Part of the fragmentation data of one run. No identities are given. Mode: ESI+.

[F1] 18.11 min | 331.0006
MAJOR (25-100%): m/z 98.9853, 150.0287, 176.9905, 253.0008, 314.1517, 331.0047
MODERATE (5-25%): m/z 91.0556, 149.0239, 174.9888, 206.0862, 259.0750
MINOR (0-5%): m/z 205.0865, 214.8619

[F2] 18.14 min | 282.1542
MAJOR (25-100%): m/z 162.0056, 180.9803, 219.1224, 282.1536
MODERATE (5-25%): m/z 73.0294, 84.0857, 87.0455, 88.1122, 98.9791, 100.9781, 101.9477, 131.0703, 159.9991, 162.0295, 162.0651, 175.0940, 216.9490, 222.0438, 222.0606
MINOR (0-5%): m/z 222.1269, 240.1439, 265.1137, 265.1321

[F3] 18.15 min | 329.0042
MAJOR (25-100%): m/z 98.9850, 174.9909, 253.0030, 329.0035
MODERATE (5-25%): m/z 176.9892, 251.0013, 284.1694, 312.1784
MINOR (0-5%): m/z 80.9729

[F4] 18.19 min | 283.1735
MAJOR (25-100%): m/z 102.9688, 162.9884, 163.0250, 223.0482, 223.0804
MODERATE (5-25%): m/z 88.1128, 96.9532, 114.9621, 133.0870, 171.0238, 178.8937, 180.9732, 182.0727, 196.1423, 220.1226, 222.8843, 223.1456, 227.0884
MINOR (0-5%): m/z 101.9772, 161.0112, 161.0470, 167.0844, 196.9415, 222.9603, 222.9800, 223.1120, 224.0991, 266.1124

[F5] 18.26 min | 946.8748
MAJOR (25-100%): m/z 946.8716
MODERATE (5-25%): m/z 88.1135
MINOR (0-5%): m/z 762.7745

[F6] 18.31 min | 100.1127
MAJOR (25-100%): m/z 55.0569, 83.0874, 100.1143
MINOR (0-5%): m/z 53.0415

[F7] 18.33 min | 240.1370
MAJOR (25-100%): m/z 195.1229, 223.1176, 240.1364
MODERATE (5-25%): m/z 73.0302, 85.0411, 127.0881, 133.0858, 180.9695, 198.0996
MINOR (0-5%): m/z 101.9784, 198.1294

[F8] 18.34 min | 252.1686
MAJOR (25-100%): m/z 102.1302, 126.0637, 151.0836, 168.1140, 210.1622, 235.1173, 235.1685, 252.1722
MODERATE (5-25%): m/z 109.0437, 121.0880, 169.0548, 169.0879, 234.1257
MINOR (0-5%): m/z 149.0183

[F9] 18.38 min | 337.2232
MAJOR (25-100%): m/z 216.9488
MODERATE (5-25%): m/z 98.9759, 174.9372, 194.0810, 214.9524, 234.9601, 236.1454, 254.1486, 256.9663, 277.0069, 279.0869, 337.2208
MINOR (0-5%): m/z 172.9409, 172.9583, 201.0585, 276.8811, 276.9058, 276.9362

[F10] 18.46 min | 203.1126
MAJOR (25-100%): m/z 82.9993, 101.0098, 143.0552, 203.1117
MODERATE (5-25%): m/z 143.0218

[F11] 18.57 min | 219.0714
MAJOR (25-100%): m/z 98.9763, 159.0328
MODERATE (5-25%): m/z 54.9888, 158.9969

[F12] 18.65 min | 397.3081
MAJOR (25-100%): m/z 216.9491, 256.9635, 276.9341
MODERATE (5-25%): m/z 59.0634, 232.8927, 277.0062, 317.0289, 336.9954, 337.0472, 338.9655
MINOR (0-5%): m/z 88.1136, 98.9752, 214.9265, 258.9470, 337.0140, 337.1159

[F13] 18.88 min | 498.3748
MAJOR (25-100%): m/z 372.9733, 498.3802
MODERATE (5-25%): m/z 88.1131, 316.8996, 344.9460, 375.9397, 384.9971

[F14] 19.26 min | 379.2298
MAJOR (25-100%): m/z 214.9538, 258.9570
MODERATE (5-25%): m/z 154.9327, 172.9413, 196.9433, 214.9892, 256.9630, 257.0002, 319.0012
MINOR (0-5%): m/z 257.9681, 275.0111

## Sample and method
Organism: Homo sapiens
Study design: Study of how chronic exercise training and an acute exercise session affect metabolic risk factors and adipose tissue in overweight adults. Adipose tissue was sampled before and one hour after a 1 h exercise session. Pooled plasma, lipid standards and experiment pools serve as controls.
Material: subcutaneous adipose tissue
Method: QTOF positive mode
Treatment: one hour after acute exercise
Project: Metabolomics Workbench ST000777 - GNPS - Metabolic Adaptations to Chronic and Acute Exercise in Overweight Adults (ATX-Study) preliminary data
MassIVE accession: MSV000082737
